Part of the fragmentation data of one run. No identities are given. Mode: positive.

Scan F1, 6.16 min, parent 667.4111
667.4089=100.00  133.0867=75.88  89.0585=59.47  665.7597=53.08  665.4257=39.70  177.1118=38.50  291.2299=28.86  121.0641=19.57  85.0998=18.92  451.2292=18.27
247.2081=17.63  232.1302=17.44  87.0416=16.88  254.1458=15.49  221.1389=14.84  188.1030=14.38  210.1160=12.99  661.3998=12.99  243.1540=12.89  660.0969=12.89
144.0758=12.81  452.2309=12.61  377.2389=11.60  664.4346=11.41  407.2021=11.04  131.0692=10.48  248.1329=10.39  307.2608=10.30

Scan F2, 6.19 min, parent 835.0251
835.0234=100.00  227.2005=71.76  133.0851=63.99  832.5396=48.05  89.0594=46.30  833.0495=43.88  247.2078=17.64  291.2302=17.44  177.1119=17.09  221.1375=13.47
228.2058=12.92  131.0692=11.63  87.0450=11.03  451.2318=10.44  85.1021=10.19  495.2629=10.19  824.0306=8.30  147.0782=7.05  117.0868=7.00  165.0882=6.90
824.5257=6.11  121.0635=5.81  243.1521=5.81  292.2326=5.81  419.2227=5.61  209.1160=5.57  309.1884=5.47  833.4865=5.27

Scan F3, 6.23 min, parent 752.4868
752.4868=100.00  551.3047=3.42  227.2018=2.19  749.9523=2.17  749.4503=2.13  228.2028=1.62  133.0856=1.37

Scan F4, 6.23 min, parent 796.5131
796.5128=100.00  595.3319=2.76  227.2008=2.67  792.5578=2.34  228.2041=2.32  793.4764=1.54

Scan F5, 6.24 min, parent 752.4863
752.4865=100.00  551.3043=2.86  227.2028=2.25  228.2031=1.56

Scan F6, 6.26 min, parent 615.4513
227.2005=100.00  228.2038=15.91  615.4501=14.29  597.4219=13.55  133.0852=5.51  89.0593=5.20  598.4247=4.03  177.1116=2.33  419.2260=1.99  229.2073=1.37

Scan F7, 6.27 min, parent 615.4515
227.2005=100.00  615.4512=19.92  597.4208=18.14  228.2042=14.78  598.4252=6.02  133.0856=5.46  89.0593=4.61  177.1116=3.16  553.3932=1.44  419.2246=1.33
359.2796=1.32  229.2059=1.26  599.4294=1.07

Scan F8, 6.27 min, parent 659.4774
227.2006=100.00  228.2036=17.20  659.4774=13.04  641.4460=7.80  89.0591=6.25  133.0853=4.85  642.4474=2.79  177.1112=2.33  597.4205=2.28  229.2063=1.96
463.2521=1.63

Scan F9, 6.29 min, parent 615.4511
227.2005=100.00  228.2044=14.83  615.4517=14.53  597.4221=12.11  133.0851=5.42  598.4238=4.67  89.0592=4.50  177.1117=2.06  229.2073=1.81  419.2261=1.44
553.3930=1.38

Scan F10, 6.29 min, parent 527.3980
227.2004=100.00  509.3683=15.72  228.2034=14.99  527.3978=5.35  510.3718=4.04  133.0854=3.56  89.0595=2.79  177.1115=1.85  229.2061=1.55

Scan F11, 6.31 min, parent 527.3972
227.2003=100.00  509.3693=17.80  228.2037=13.72  527.3973=5.55  510.3727=4.45  133.0854=3.48  89.0589=2.64  229.2055=1.57  511.3745=1.30  177.1117=1.28

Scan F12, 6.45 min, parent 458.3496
315.1773=100.00  441.3210=98.97  458.3535=32.98  121.0603=32.30  165.0886=30.93  177.1171=22.34  442.3217=22.00  89.0592=18.55  133.0845=15.12  456.2177=14.43
368.2130=14.09  323.2606=13.75  337.8026=13.06  316.1845=12.72  111.9599=12.03  291.1721=12.03  456.2910=12.03  149.1043=11.34  455.3067=11.34  210.9182=11.00
291.2225=11.00  416.2870=11.00  229.0907=10.65  147.0809=10.31  243.1465=10.31  275.1119=10.31  416.7686=10.31  247.2010=9.97

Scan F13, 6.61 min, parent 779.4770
779.4781=100.00  775.5217=8.42  228.2043=7.19  227.2001=5.23  776.4892=4.42  777.4928=4.28  733.4808=2.81  776.5491=2.63  777.4408=2.56  133.0811=2.28
89.0593=1.97  777.9641=1.90  133.1019=1.86  425.3885=1.86  362.2433=1.65  579.2842=1.65  229.1986=1.61  325.2837=1.58  603.3502=1.54  341.2606=1.51
481.2968=1.51  663.3765=1.47  538.7458=1.44  734.4989=1.33  80.0547=1.30  211.1413=1.30  502.3446=1.30  326.3377=1.26

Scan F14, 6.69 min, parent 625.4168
622.0299=100.00  227.2005=30.37  623.0317=28.08  540.0031=10.27  228.2020=6.63  245.9364=4.68  477.9901=4.68  331.9513=3.99  133.0849=3.80  393.9741=3.75
267.9416=3.47  413.9769=2.81  255.2306=2.77  475.9881=2.77  351.9652=2.76  621.8962=2.76  325.2723=2.72  623.3665=2.57  274.9305=2.44  244.9224=2.30
558.0227=2.30  455.9862=2.28  246.9211=2.20  289.9419=2.20  541.0032=2.08  247.9310=2.06  243.9383=2.00  290.9292=2.00

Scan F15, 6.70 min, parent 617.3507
617.3524=100.00  540.0042=24.39  255.2321=21.13  245.9378=15.76  393.9741=15.58  243.9406=13.29  475.9985=13.29  545.3254=12.94  614.8829=12.85  546.3318=12.06
247.9331=11.36  614.3856=11.27  227.2018=11.18  558.0101=9.68  289.9449=9.51  228.9140=9.07  455.9818=8.98  477.9900=8.89  331.9530=8.36  614.4432=8.36
89.0619=8.28  133.0874=8.01  311.9510=8.01  615.4485=7.57  246.9223=7.22  274.9297=7.04  615.3661=7.04  269.9388=6.43

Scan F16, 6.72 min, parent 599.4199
227.2000=100.00  228.2029=21.50  599.4189=17.40  255.2306=8.47  596.8997=3.76  89.0598=3.41  177.1106=2.96  581.3951=2.30  109.1008=2.14  210.1221=2.09
597.4039=1.80  171.1352=1.56  590.3644=1.56  250.1673=1.51  276.1704=1.40  596.4310=1.40  478.3307=1.35  133.0878=1.32  117.0892=1.27  256.2286=1.27
403.1848=1.27  462.2527=1.27  183.1746=1.24  229.2012=1.24  253.2174=1.22  274.2751=1.19  375.1973=1.19  597.3521=1.14

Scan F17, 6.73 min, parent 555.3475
227.2007=100.00  555.3447=42.50  255.2328=28.49  228.2037=19.53  553.3251=6.35  552.8625=5.58  133.0841=3.99  89.0602=3.80  509.3720=3.67  544.3569=3.45
537.3560=3.27  256.2364=2.90  257.2365=2.63  276.1631=2.19  177.1122=1.76  188.1022=1.29  544.8608=1.19  127.1505=1.18  271.2336=1.18  359.1665=1.14
205.1034=1.07  513.3320=1.03  553.4350=1.01

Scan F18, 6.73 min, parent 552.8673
227.2011=100.00  255.2326=29.03  228.2034=13.34  133.0850=7.61  89.0589=5.65  552.8690=3.66  551.3183=3.39  256.2303=3.03  544.8474=2.28  509.3656=2.18
550.3574=1.87  144.0820=1.48  229.2034=1.45  254.1408=1.45  360.2889=1.43  305.1628=1.38  550.0886=1.31  254.2242=1.21  315.7242=1.21  137.0601=1.19
337.1918=1.19  177.1165=1.16  310.1955=1.14  359.2736=1.14  183.1745=1.12  377.2104=1.12  131.0685=1.09  280.1700=1.09

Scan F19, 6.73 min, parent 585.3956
585.3968=100.00  227.2005=32.35  255.2305=15.14  582.3307=11.69  228.2001=7.78  583.3440=7.10  177.1140=6.12  133.0868=3.87  522.3112=3.74  166.0938=3.19
229.1991=3.02  147.1003=2.81  462.2845=2.72  89.0588=2.47  103.0392=2.34  582.8560=2.25  583.2550=2.25  583.0398=2.13  256.2365=2.00  109.1002=1.96
285.2581=1.96  283.2572=1.87  211.2091=1.83  465.3237=1.83  527.8123=1.79  495.4208=1.74  271.2501=1.62  366.2282=1.62

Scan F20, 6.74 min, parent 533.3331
533.3314=100.00  255.2326=70.90  531.3790=25.39  227.2006=22.29  530.3051=16.49  256.2368=13.37  531.3044=8.64  530.8485=8.06  133.0837=7.09  89.0595=5.95
522.8459=4.38  188.1026=2.98  522.3561=2.98  523.3434=2.51  165.1641=2.36  211.2054=2.33  257.2326=2.31  523.8525=2.25  254.1424=2.07  219.1218=1.84
134.0895=1.78  144.0770=1.78  377.2180=1.75  522.3140=1.66  85.1023=1.58  177.1203=1.58  471.2896=1.58  530.9892=1.55

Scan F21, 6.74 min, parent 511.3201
511.3188=100.00  255.2319=79.64  227.1997=46.95  256.2347=14.62  89.0587=11.47  133.0852=11.25  228.2045=7.37  508.8330=4.40  500.3261=4.29  117.0935=3.74
177.1118=3.48  175.1335=3.04  293.2001=2.71  166.0864=2.68  175.0932=2.49  509.4142=2.38  188.1022=2.31  210.1173=2.27  219.1217=2.27  509.3127=2.24
465.3430=2.13  229.2069=2.09  144.0768=1.94  395.7332=1.94  501.3281=1.91  508.2911=1.87  265.1701=1.80  221.1293=1.61

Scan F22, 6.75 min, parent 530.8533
529.2992=100.00  255.2317=96.19  256.2333=16.03  530.8557=13.64  133.0854=12.99  522.3445=11.40  89.0580=8.61  457.2763=8.36  177.1134=6.87  458.2830=6.82
166.0878=5.87  519.8671=4.93  276.1506=4.88  522.8688=3.73  523.3424=3.19  333.1904=3.14  199.1248=2.99  211.2023=2.99  221.1447=2.59  188.1043=2.49
471.3151=2.49  315.2142=2.44  134.0872=2.39  212.2093=2.24  232.1295=2.19  528.3232=2.09

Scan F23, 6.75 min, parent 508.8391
255.2316=100.00  227.2005=68.41  256.2346=18.80  133.0849=12.40  89.0581=12.37  507.2932=8.21  500.3266=6.69  177.1132=6.54  228.2010=5.42  211.2043=5.17
87.0438=4.30  109.1007=3.72  142.0272=3.54  395.2265=3.18  210.1168=2.78  257.2353=2.78  199.1252=2.71  221.1120=2.46  508.8464=2.42  447.2646=2.31
465.3326=2.24  387.2484=2.13  85.0998=1.95  144.0739=1.95  315.2201=1.95  500.8243=1.92  299.2624=1.63  444.1105=1.41

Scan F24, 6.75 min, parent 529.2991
529.2996=100.00  255.2316=95.51  256.2352=13.93  457.2778=13.76  89.0588=11.87  522.3411=7.99  177.1119=5.88  227.2049=5.76  166.0878=5.36  133.0864=4.79
458.2809=4.79  522.8472=4.62  133.0607=4.11  212.2117=3.82  525.8615=3.82  211.2075=3.37  357.2659=3.37  526.7954=3.20  210.1183=3.08  526.3468=3.08
526.3994=2.97  511.3776=2.91  204.1196=2.80  257.2449=2.80  306.1465=2.80  221.1380=2.63  399.2666=2.63  232.1360=2.51

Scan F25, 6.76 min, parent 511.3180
511.3184=100.00  255.2318=60.89  227.2007=47.19  256.2341=11.25  133.0864=6.45  228.2044=6.23  89.0596=4.58  508.8311=4.40  465.3427=3.84  177.1100=3.02
500.8312=2.61  500.3261=2.44  509.3273=2.42  178.1134=2.14  211.2023=2.11  188.1088=2.08  85.1003=2.06  254.1417=2.05  166.0895=1.99  377.2175=1.81
210.1184=1.50  276.1569=1.49  471.2888=1.31  155.0975=1.30  257.2385=1.28  87.0435=1.19  333.1817=1.10  493.3332=1.04

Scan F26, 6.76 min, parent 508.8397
227.2006=100.00  255.2322=98.83  256.2357=12.21  228.2054=11.49  89.0610=8.76  133.0851=7.39  507.2920=5.05  177.1130=4.79  506.3202=4.50  211.2034=4.43
166.0869=3.74  508.8362=3.41  210.1174=2.59  505.3078=2.46  447.2783=2.26  500.8264=2.23  293.2000=2.04  265.1618=1.87  500.3301=1.77  466.3380=1.71
256.1857=1.61  298.1682=1.57  254.2141=1.54  465.3482=1.44

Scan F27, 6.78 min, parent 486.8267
255.2313=100.00  485.2738=21.52  256.2355=18.95  133.0853=9.22  89.0584=8.31  413.2482=8.03  211.2036=4.45  166.0922=4.25  478.3115=3.49  486.8271=3.26
478.8191=2.98  177.1085=2.92  257.2375=2.72  155.1000=2.50  85.1002=1.73  377.2261=1.73  272.2004=1.67  240.1121=1.53  373.2138=1.50  428.3123=1.50
97.1004=1.47  102.0727=1.45  121.1001=1.45  254.7491=1.42  232.1309=1.39  255.1687=1.39  123.1147=1.36  328.2777=1.33

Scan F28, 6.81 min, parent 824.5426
824.5436=100.00  255.2312=2.47  595.3312=2.45  256.2360=1.96  820.5853=1.93  821.5980=1.24

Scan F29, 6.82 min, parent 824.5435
824.5435=100.00  820.5922=2.28  255.2337=2.17  595.3282=2.03  256.2340=1.83  821.5970=1.32

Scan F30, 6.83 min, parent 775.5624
255.2321=100.00  775.5623=18.58  256.2354=18.44  133.0853=6.88  757.5330=5.40  89.0592=5.08  177.1107=2.51  551.3068=2.44  257.2376=1.91  758.5362=1.78
299.2603=1.16

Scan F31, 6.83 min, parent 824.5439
824.5435=100.00  255.2324=4.09  256.2355=2.91  820.5885=2.36  595.3331=1.39

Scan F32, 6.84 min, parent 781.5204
779.5139=100.00  781.5202=10.27  551.3044=1.08

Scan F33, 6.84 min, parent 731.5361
255.2319=100.00  731.5356=21.00  256.2350=18.07  713.5045=7.56  89.0594=4.99  133.0853=4.89  714.5082=3.16  507.2766=2.17  177.1129=2.02  257.2390=2.02

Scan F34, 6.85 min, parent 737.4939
735.4883=100.00  737.4943=10.50  507.2792=1.24

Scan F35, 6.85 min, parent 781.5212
779.5140=100.00  781.5209=10.13  551.3050=1.38

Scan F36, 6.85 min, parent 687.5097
255.2321=100.00  687.5092=20.07  256.2354=17.80  669.4782=9.39  133.0857=5.07  89.0590=4.64  670.4826=3.25  463.2493=2.27  257.2374=1.84  177.1120=1.79
671.4932=1.00

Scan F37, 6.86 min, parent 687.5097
255.2319=100.00  687.5092=31.98  256.2357=17.96  669.4805=13.95  670.4843=6.16  133.0852=5.95  89.0594=4.48  177.1115=2.39  463.2531=2.32  257.2382=1.88
671.4845=1.36  387.3103=1.01

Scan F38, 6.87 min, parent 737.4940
735.4882=100.00  737.4940=10.85

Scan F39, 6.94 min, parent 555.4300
255.2319=100.00  537.3997=16.00  256.2356=15.82  555.4299=7.17  538.4029=4.77  133.0853=3.44  89.0590=2.74  177.1120=1.67  257.2389=1.49  331.1739=1.33
539.4071=1.07

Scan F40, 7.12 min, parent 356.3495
338.3404=100.00  339.3430=18.47  349.3130=12.79  85.0999=11.33  354.3006=10.60  111.1179=9.69  282.2702=8.96  142.1244=8.78  199.0759=8.59  148.0892=8.41
331.3021=8.23  177.1626=7.68  285.1992=7.13  354.2090=7.13  160.1237=6.95  321.3190=6.95  226.2131=6.22  303.3054=6.22  137.1295=5.67  310.2985=5.67
121.1001=5.48  131.0887=5.48  296.3278=5.48  240.2757=5.12  97.0630=4.93  295.2822=4.93  83.0856=4.75  206.0712=4.75

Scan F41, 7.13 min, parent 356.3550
338.3424=100.00  339.3455=31.79  331.3018=22.13  321.3169=16.91  354.3133=11.24  128.1093=7.72  131.0898=7.49  156.1421=7.26  139.1163=5.22  303.2974=5.00
83.0855=4.77  137.1303=4.77  147.0824=4.65  109.0972=4.54  119.0562=4.54  142.1208=4.31  285.2763=4.09  332.3062=4.09  163.1149=3.97  184.1714=3.86
356.3531=3.86  213.1651=3.74  338.1614=3.74  171.1145=3.63  350.3227=3.63  168.1686=3.52  176.1182=3.52  209.1965=3.52

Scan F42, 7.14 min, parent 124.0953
124.0866=100.00  123.0918=11.43  124.0377=4.98  123.0525=1.47  124.1413=1.47

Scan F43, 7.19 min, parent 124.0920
83.0592=100.00

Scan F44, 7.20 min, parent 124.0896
124.0860=100.00  123.0925=16.82  124.0379=2.94

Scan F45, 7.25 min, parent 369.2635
369.2599=100.00  233.2319=8.95  184.1661=8.64  95.0828=7.41  135.1148=7.41  113.1321=7.10  183.1877=6.48  256.2400=6.48  116.0684=6.17  367.1349=5.25
297.1092=4.94

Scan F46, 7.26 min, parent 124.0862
124.0856=100.00  83.0572=4.50

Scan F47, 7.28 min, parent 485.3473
485.3459=100.00  87.0422=10.92  101.0626=7.09  483.3303=6.90  227.2075=6.51  313.2959=6.32  277.2133=5.94  91.0609=5.75  305.2418=5.55  270.2576=5.36
307.2654=5.36  98.0948=5.17  175.1429=4.98  133.0993=4.79  156.0817=4.79  219.9305=4.02  483.3783=3.64  336.2575=3.45  389.2129=3.45  446.2746=3.45
355.1707=3.07

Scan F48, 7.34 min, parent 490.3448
283.2623=100.00  284.2668=16.76  488.2994=15.61  89.0591=10.47  488.8010=8.77  255.2322=8.45  133.0863=8.03  177.1111=8.03  239.2332=6.70  377.2201=4.45
144.0755=4.04  81.0678=3.58  285.2682=3.03  95.0861=2.89  188.1066=2.89  103.0370=2.39  293.2521=2.39  85.1032=2.34  240.2407=2.16  83.0872=2.02
371.2350=1.93  171.1367=1.74  399.2389=1.74  210.1234=1.70  327.2825=1.70  329.2348=1.56  373.7246=1.56  123.1181=1.52

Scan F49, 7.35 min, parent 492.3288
283.2629=100.00  284.2685=20.97  133.0849=13.24  89.0590=11.06  239.2384=4.88  255.2310=4.21  144.0760=3.99  351.2456=3.51  285.2780=2.92  373.2088=2.66
421.2388=2.55  177.1093=2.37  489.2957=2.37  435.2152=2.18  490.3032=2.11  123.1170=2.07  283.2074=2.07  171.1389=2.03  254.1508=2.03  489.7967=2.03
427.2596=1.85  232.1271=1.81  188.1051=1.74  85.0986=1.70  463.2544=1.70  210.1188=1.59  81.0718=1.55  199.1259=1.52

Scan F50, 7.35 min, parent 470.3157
283.2621=100.00  284.2654=33.47  89.0599=17.26  188.1033=11.91  177.1137=10.27  133.0840=8.72  239.2359=8.28  240.2372=6.64  333.1880=6.38  377.2158=5.87
468.3738=4.66  210.1193=4.40  221.1368=4.40  107.0704=4.32  283.1710=4.14  284.3271=3.37  290.1593=3.37  445.2695=3.37  468.6653=3.02  166.0949=2.85
188.1702=2.59  329.1820=2.59  397.2573=2.59  249.0482=2.50  301.1907=2.50  95.0831=2.42  109.0979=2.42  146.0926=2.42

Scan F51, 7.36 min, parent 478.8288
283.2628=100.00  284.2658=19.24  89.0587=16.03  133.0854=15.15  239.2358=6.62  177.1119=6.20  210.1181=5.13  95.0853=3.38  470.3187=3.35  199.1701=2.77
221.1368=2.20  351.1890=2.17  199.0976=2.06  471.3228=2.03  87.0435=2.00  199.1243=2.00  377.2207=2.00  144.0758=1.87  166.0870=1.84  97.0991=1.81
470.8334=1.56  81.0713=1.54  219.1218=1.48  123.1203=1.37  83.0853=1.29  232.1315=1.24  283.1723=1.24  329.2201=1.24

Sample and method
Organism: Homo sapiens
Mass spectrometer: maXis impact HD
Material: stool (fecal swab)
Extract: 90% ethanol-water
Method: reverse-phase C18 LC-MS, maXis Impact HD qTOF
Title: American Gut Phase 1 - Metabolomics
